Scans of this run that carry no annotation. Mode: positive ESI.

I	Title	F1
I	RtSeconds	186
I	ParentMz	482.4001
m/e;Relative intensity [%]
89.063;5
133.085;12
149.021;4
177.109;4
195.034;6
227.211;4
283.178;39
299.081;4
401.345;5
419.378;5
419.403;5
429.351;3
429.374;16
447.377;24
447.406;10
465.384;25
465.407;3
482.401;100

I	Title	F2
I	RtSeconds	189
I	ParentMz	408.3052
m/e;Relative intensity [%]
81.020;16
94.026;6
149.022;17
150.089;10
178.124;14
192.135;13
221.173;59
236.158;12
248.161;9
250.176;100
266.175;31
362.303;25
373.309;13
391.286;13
391.346;11
406.286;15
406.300;15
408.306;96

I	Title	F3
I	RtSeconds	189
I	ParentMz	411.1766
m/e;Relative intensity [%]
133.063;29
149.022;46
167.038;4
217.016;100
293.000;16
394.219;12

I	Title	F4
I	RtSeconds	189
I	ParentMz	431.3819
m/e;Relative intensity [%]
107.085;2
116.969;8
131.084;2
149.098;3
151.108;2
163.153;1
165.090;10
173.134;6
175.143;2
191.138;3
193.157;4
195.037;15
209.151;3
227.190;2
228.194;15
237.082;22
244.188;25
431.385;100

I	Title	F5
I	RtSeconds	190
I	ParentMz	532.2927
m/e;Relative intensity [%]
119.086;100
120.089;32
133.064;18
134.064;7
135.081;5
235.146;5
236.155;4
261.116;11
263.130;10
264.129;11
307.119;12
308.118;9
397.189;9
398.210;19
411.186;15
412.172;9
412.190;7
497.374;5

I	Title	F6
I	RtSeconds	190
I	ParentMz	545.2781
m/e;Relative intensity [%]
98.984;2
165.028;5
183.040;17
229.001;35
379.112;15
435.168;100
545.280;33

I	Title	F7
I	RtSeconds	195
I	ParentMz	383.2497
m/e;Relative intensity [%]
323.227;100
341.237;42
359.246;3
383.254;62

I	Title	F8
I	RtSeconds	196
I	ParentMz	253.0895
m/e;Relative intensity [%]
59.063;29
116.968;48
134.978;7
152.990;3
195.037;100
253.089;10

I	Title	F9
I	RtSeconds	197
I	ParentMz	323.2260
m/e;Relative intensity [%]
98.977;1
123.114;1
207.111;1
323.226;100

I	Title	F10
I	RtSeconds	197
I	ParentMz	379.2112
m/e;Relative intensity [%]
93.069;3
109.104;13
135.118;7
149.025;41
251.204;24
261.138;10
308.217;26
308.227;24
326.226;98
326.254;11
338.199;33
356.217;51
362.255;100

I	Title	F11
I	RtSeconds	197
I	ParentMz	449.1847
m/e;Relative intensity [%]
83.050;5
97.003;2
104.988;2
117.010;9
147.022;4
159.023;4
179.048;4
210.994;3
213.004;4
243.017;29
315.239;5
323.184;2
361.098;4
367.284;5
389.263;2
393.080;3
417.156;18
449.185;100

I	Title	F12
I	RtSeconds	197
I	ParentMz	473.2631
m/e;Relative intensity [%]
59.063;22
59.084;6
195.036;12
195.047;4
471.738;2
473.258;100

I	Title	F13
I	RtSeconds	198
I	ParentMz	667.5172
m/e;Relative intensity [%]
309.205;14
309.228;3
323.225;40
323.255;1
327.221;7
341.234;18
341.265;1
342.244;1
359.243;2
383.243;9
401.257;4
607.497;42
619.496;2
625.499;6
626.087;1
626.111;3
650.320;1
667.515;100

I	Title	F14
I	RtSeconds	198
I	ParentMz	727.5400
m/e;Relative intensity [%]
309.210;14
323.225;14
327.219;6
341.235;9
383.250;17
443.268;21
607.492;19
625.502;2
667.513;100
685.522;4
686.500;3
727.544;9

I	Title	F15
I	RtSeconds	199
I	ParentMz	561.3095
m/e;Relative intensity [%]
195.027;3
217.018;100
309.214;2
367.285;14
501.279;9
519.262;2
525.461;2
543.438;2
561.317;31

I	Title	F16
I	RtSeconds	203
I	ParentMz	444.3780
m/e;Relative intensity [%]
59.063;78
250.182;2
310.210;2
315.185;2
323.226;6
324.229;14
341.241;2
342.238;7
384.251;6
384.279;2
409.368;2
444.380;100

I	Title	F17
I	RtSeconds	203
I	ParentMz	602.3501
m/e;Relative intensity [%]
150.084;1
166.020;3
217.017;9
219.174;2
221.176;5
249.165;1
250.179;3
266.173;4
294.171;1
362.310;2
384.179;1
384.193;3
408.308;11
412.318;1
500.223;2
503.274;1
542.242;1
602.354;100

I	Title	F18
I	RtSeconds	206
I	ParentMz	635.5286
m/e;Relative intensity [%]
59.063;13
195.036;1
195.048;1
237.085;2
250.178;1
250.988;1
351.311;2
517.249;12
555.461;1
575.252;1
575.313;4
635.533;100

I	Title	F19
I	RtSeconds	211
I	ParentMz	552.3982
m/e;Relative intensity [%]
86.101;2
104.108;4
184.075;11
534.393;14
552.398;100

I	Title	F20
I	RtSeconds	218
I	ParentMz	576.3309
m/e;Relative intensity [%]
119.087;24
133.065;8
243.102;2
263.123;2
263.139;3
307.117;6
397.199;21
531.272;100
576.329;68

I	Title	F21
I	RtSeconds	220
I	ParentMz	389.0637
m/e;Relative intensity [%]
116.968;27
134.980;4
195.035;100
371.053;15
389.059;6

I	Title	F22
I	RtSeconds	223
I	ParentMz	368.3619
m/e;Relative intensity [%]
59.063;100
101.058;5
135.122;3
149.022;9
195.035;4
196.048;2
333.191;6
333.217;4
333.274;5
351.197;5
351.229;6
351.243;13
351.268;4
351.318;10
368.364;52

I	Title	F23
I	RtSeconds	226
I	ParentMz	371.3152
m/e;Relative intensity [%]
59.063;38
116.968;44
129.054;10
147.065;8
195.036;100
250.991;9
266.991;7
268.263;19
268.944;7
310.978;10
310.990;17
311.017;6
311.071;6
329.003;16
329.013;9
353.281;6
354.343;21
354.372;8

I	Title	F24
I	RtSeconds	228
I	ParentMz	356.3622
m/e;Relative intensity [%]
59.063;100
149.020;3
161.096;12
195.039;4
249.188;8
296.058;6
298.309;15
339.340;10
356.365;56

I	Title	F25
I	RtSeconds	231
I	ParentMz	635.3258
m/e;Relative intensity [%]
59.067;2
163.109;2
215.145;1
219.176;5
241.200;4
271.205;2
279.110;3
335.179;4
361.106;4
467.136;13
523.202;19
579.258;34
635.322;100

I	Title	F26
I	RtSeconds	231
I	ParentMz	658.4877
m/e;Relative intensity [%]
133.066;4
177.091;22
177.113;1
459.265;5
598.424;3
658.487;100

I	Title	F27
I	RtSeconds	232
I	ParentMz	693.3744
m/e;Relative intensity [%]
59.063;8
59.070;1
693.373;100

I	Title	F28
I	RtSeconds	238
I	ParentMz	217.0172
m/e;Relative intensity [%]
55.055;2
98.976;12
155.069;18
158.012;8
173.084;9
217.021;100

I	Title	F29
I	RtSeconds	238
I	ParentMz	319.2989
m/e;Relative intensity [%]
95.086;8
161.135;14
214.954;29
319.295;100

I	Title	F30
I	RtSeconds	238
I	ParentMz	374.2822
m/e;Relative intensity [%]
59.060;2
101.060;5
272.943;8
339.300;19
374.281;100

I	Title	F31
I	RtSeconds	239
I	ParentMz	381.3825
m/e;Relative intensity [%]
55.056;2
59.068;2
93.074;3
172.942;8
195.033;3
196.128;8
200.968;4
258.998;7
260.958;17
319.293;3
320.993;3
364.263;17
381.380;100

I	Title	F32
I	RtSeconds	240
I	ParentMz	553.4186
m/e;Relative intensity [%]
59.061;15
141.127;8
195.035;37
359.274;13
377.323;10
517.453;38
553.419;100

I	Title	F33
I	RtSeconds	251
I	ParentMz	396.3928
m/e;Relative intensity [%]
55.058;10
57.073;8
59.063;74
59.091;4
71.090;4
87.046;3
101.062;19
113.136;7
121.027;7
149.022;100
187.099;4
261.148;10
379.178;6
379.200;20
379.221;13
396.391;62

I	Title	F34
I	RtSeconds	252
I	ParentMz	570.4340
m/e;Relative intensity [%]
133.069;5
177.091;39
255.235;11
371.204;13
371.222;15
377.348;3
489.466;18
517.445;5
517.465;5
535.465;8
553.451;2
553.473;14
553.498;5
570.436;100

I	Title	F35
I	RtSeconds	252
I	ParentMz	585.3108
m/e;Relative intensity [%]
116.969;10
195.036;100
299.143;4
585.310;22

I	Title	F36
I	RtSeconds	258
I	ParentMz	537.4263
m/e;Relative intensity [%]
59.063;17
116.969;2
151.079;1
195.036;20
281.051;6
282.052;4
337.207;2
416.034;3
417.153;3
477.328;4
479.367;2
504.113;6
520.150;2
537.424;100

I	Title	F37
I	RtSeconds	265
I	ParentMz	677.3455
m/e;Relative intensity [%]
59.063;21
617.445;26
677.343;100

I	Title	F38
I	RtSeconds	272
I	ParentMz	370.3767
m/e;Relative intensity [%]
59.063;63
69.071;2
101.063;2
312.344;6
325.279;3
325.337;42
335.330;3
352.247;6
353.192;4
353.331;24
370.378;100

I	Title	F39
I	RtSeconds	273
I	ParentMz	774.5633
m/e;Relative intensity [%]
100.113;2
124.996;1
184.072;21
436.309;4
436.349;2
437.311;6
437.372;1
437.438;5
437.450;3
756.550;49
757.307;2
772.110;2
774.559;100

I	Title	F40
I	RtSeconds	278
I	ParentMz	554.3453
m/e;Relative intensity [%]
217.019;100
223.062;4
223.073;3
360.323;10
371.101;4
494.319;2
554.349;21

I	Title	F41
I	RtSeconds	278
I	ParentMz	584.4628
m/e;Relative intensity [%]
89.060;5
133.066;25
133.093;8
177.090;100
195.037;17
196.047;7
283.199;12
371.207;33
371.238;5
567.387;17

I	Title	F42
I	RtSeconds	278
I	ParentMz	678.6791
m/e;Relative intensity [%]
304.305;7
321.318;8
322.318;11
323.317;2
323.329;5
324.332;5
338.330;16
338.354;6
339.346;86
340.350;100
341.093;27
341.356;28
342.684;5
678.688;67

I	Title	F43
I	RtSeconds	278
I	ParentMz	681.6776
m/e;Relative intensity [%]
344.350;100
621.301;3
681.683;35

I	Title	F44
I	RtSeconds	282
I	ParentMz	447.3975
m/e;Relative intensity [%]
69.073;3
109.100;15
253.090;20
412.395;61
429.355;32
430.417;13
447.396;100

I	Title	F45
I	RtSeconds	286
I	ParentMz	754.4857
m/e;Relative intensity [%]
59.065;9
133.100;4
134.082;6
134.116;8
223.052;5
321.308;5
338.349;8
417.159;60
621.306;41
621.344;5
622.316;8
643.268;4
644.299;13
694.359;16
698.175;23
698.218;5
737.250;100
754.481;17

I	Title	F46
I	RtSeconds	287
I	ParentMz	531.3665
m/e;Relative intensity [%]
59.064;100

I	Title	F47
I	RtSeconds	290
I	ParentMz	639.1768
m/e;Relative intensity [%]
215.144;2
223.053;7
224.056;3
271.207;5
272.210;5
279.116;8
280.119;5
335.179;8
336.182;8
397.061;2
453.123;10
454.127;11
509.184;27
510.188;30
565.247;14
566.250;35
621.309;26
622.311;100

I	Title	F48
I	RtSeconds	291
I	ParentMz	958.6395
m/e;Relative intensity [%]
335.176;2
338.343;3
509.185;8
565.247;10
621.309;100
958.641;48

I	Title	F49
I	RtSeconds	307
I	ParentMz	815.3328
m/e;Relative intensity [%]
116.967;3
195.036;68
219.173;13
468.212;1
496.288;2
630.309;1
658.379;6
686.356;2
686.380;5
742.448;2
755.359;1
798.486;4
798.513;2
798.557;2
815.336;100

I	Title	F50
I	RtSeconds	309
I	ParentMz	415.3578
m/e;Relative intensity [%]
57.072;6
85.066;18
119.085;24
151.075;50
165.093;7
177.090;13
191.107;22
205.122;14
239.239;11
257.251;4
303.078;7
340.224;5
341.303;61
354.371;12
355.372;10
359.324;11
397.358;8
415.354;100

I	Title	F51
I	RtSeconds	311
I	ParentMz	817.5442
m/e;Relative intensity [%]
163.112;5
179.104;5
184.074;1
219.173;18
346.173;2
364.190;4
470.229;8
526.290;8
576.273;11
582.358;3
632.332;20
638.455;2
688.392;52
697.537;5
744.459;20
757.519;2
800.518;15
817.548;100

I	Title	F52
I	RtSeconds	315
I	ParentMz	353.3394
m/e;Relative intensity [%]
146.869;17
148.890;38
195.043;19
232.981;100
250.987;69
269.005;6
292.994;9
293.008;6
311.022;86
329.017;19
353.339;13

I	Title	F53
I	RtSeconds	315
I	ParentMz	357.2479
m/e;Relative intensity [%]
116.963;3
155.144;2
162.947;10
264.269;3
340.354;54
348.246;16
357.251;100

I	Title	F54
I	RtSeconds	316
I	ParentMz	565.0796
m/e;Relative intensity [%]
159.014;3
195.037;22
310.993;5
329.009;13
371.053;100
376.175;2
565.080;17

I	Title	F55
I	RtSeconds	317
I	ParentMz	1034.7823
m/e;Relative intensity [%]
514.451;14
638.442;4
638.462;10
694.529;2
695.299;2
697.522;100
697.562;4
698.523;17
974.494;3
1034.769;8
1034.796;54

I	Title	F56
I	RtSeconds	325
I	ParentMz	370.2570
m/e;Relative intensity [%]
56.972;2
86.097;1
91.054;2
118.927;2
136.926;1
162.948;12
180.955;5
184.076;3
184.088;1
240.027;7
262.261;14
263.230;4
325.321;3
353.252;2
353.268;2
361.253;18
370.259;100

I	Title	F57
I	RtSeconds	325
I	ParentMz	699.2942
m/e;Relative intensity [%]
119.086;16
184.070;88
514.469;50
515.443;100
639.462;37
654.453;75
682.388;58

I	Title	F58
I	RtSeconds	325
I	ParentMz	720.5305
m/e;Relative intensity [%]
184.073;4
262.251;3
280.264;2
461.779;1
500.476;2
500.491;3
518.497;5
621.348;33
680.433;1
690.975;1
691.004;3
720.532;100

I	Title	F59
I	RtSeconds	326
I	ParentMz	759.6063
m/e;Relative intensity [%]
184.073;24
701.558;100
759.599;17

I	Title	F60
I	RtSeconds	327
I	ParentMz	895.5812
m/e;Relative intensity [%]
184.072;18
701.557;100
895.585;21

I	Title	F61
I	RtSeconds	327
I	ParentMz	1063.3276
m/e;Relative intensity [%]
184.074;20
541.486;3
664.447;5
664.472;23
665.440;3
697.514;3
701.503;3
701.536;18
701.556;61
702.563;41
713.026;3
723.541;97
724.547;40
804.585;5
1063.318;100

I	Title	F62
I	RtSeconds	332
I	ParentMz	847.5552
m/e;Relative intensity [%]
184.075;3
195.036;23
219.173;16
394.201;5
401.189;10
552.314;3
552.351;21
574.260;6
612.363;6
686.364;3
723.527;3
723.557;5
770.514;40
774.439;3
787.528;7
830.498;7
830.534;21
847.559;100

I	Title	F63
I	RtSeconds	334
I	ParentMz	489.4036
m/e;Relative intensity [%]
59.062;20
85.104;1
116.967;2
195.032;11
237.089;2
315.038;2
328.247;3
429.375;4
431.335;4
431.364;1
489.406;100

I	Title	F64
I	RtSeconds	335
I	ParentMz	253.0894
m/e;Relative intensity [%]
59.063;43
114.952;2
116.969;70
134.978;5
152.990;3
195.036;100
253.089;14

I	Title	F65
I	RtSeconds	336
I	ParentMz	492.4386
m/e;Relative intensity [%]
85.104;6
165.086;17
205.126;10
251.046;18
289.181;11
307.098;8
307.111;23
363.157;17
363.173;73
363.188;30
419.232;36
429.370;83
429.397;14
447.341;37
447.358;23
475.187;5
475.290;97
492.438;100

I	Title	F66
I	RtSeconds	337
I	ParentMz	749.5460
m/e;Relative intensity [%]
86.099;1
184.072;5
185.076;2
186.075;2
566.491;13
566.518;2
690.478;24
690.565;1
691.554;10
749.551;100

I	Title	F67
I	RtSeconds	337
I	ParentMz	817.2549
m/e;Relative intensity [%]
59.061;18
59.069;11
162.951;5
179.107;13
184.074;18
219.172;93
220.176;17
221.190;11
233.189;11
632.318;19
632.371;14
688.390;10
709.036;5
758.397;5
817.248;100

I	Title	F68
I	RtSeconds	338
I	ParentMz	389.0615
m/e;Relative intensity [%]
116.968;24
134.979;4
195.037;100
371.056;20

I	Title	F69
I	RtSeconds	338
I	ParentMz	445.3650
m/e;Relative intensity [%]
81.072;7
111.119;6
139.076;6
165.097;3
169.199;5
185.116;5
193.084;7
207.213;4
233.227;2
289.288;18
417.369;11
427.345;6
427.369;6
428.367;35
445.363;100

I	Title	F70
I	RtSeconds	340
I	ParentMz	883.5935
m/e;Relative intensity [%]
184.074;16
689.559;100
823.483;3
883.587;34

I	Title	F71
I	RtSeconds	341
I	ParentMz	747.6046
m/e;Relative intensity [%]
184.074;50
195.037;2
689.553;73
729.574;2
729.594;3
747.601;100

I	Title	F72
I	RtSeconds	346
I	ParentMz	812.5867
m/e;Relative intensity [%]
184.074;17
754.534;100

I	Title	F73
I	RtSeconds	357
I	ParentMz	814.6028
m/e;Relative intensity [%]
184.073;13
756.551;100
814.601;20

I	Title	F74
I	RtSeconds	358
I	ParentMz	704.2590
m/e;Relative intensity [%]
86.098;2
125.000;4
184.073;100
185.076;8
685.560;2

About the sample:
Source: Homo sapiens
Study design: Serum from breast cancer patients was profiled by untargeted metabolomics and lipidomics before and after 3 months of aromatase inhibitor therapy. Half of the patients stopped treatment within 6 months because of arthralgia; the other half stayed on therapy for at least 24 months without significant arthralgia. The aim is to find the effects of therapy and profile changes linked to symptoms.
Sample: clinical group: no significant arthralgia, stayed on therapy; method: positive mode; treatment: aromatase inhibitor therapy; material: serum; time: 3 months
Data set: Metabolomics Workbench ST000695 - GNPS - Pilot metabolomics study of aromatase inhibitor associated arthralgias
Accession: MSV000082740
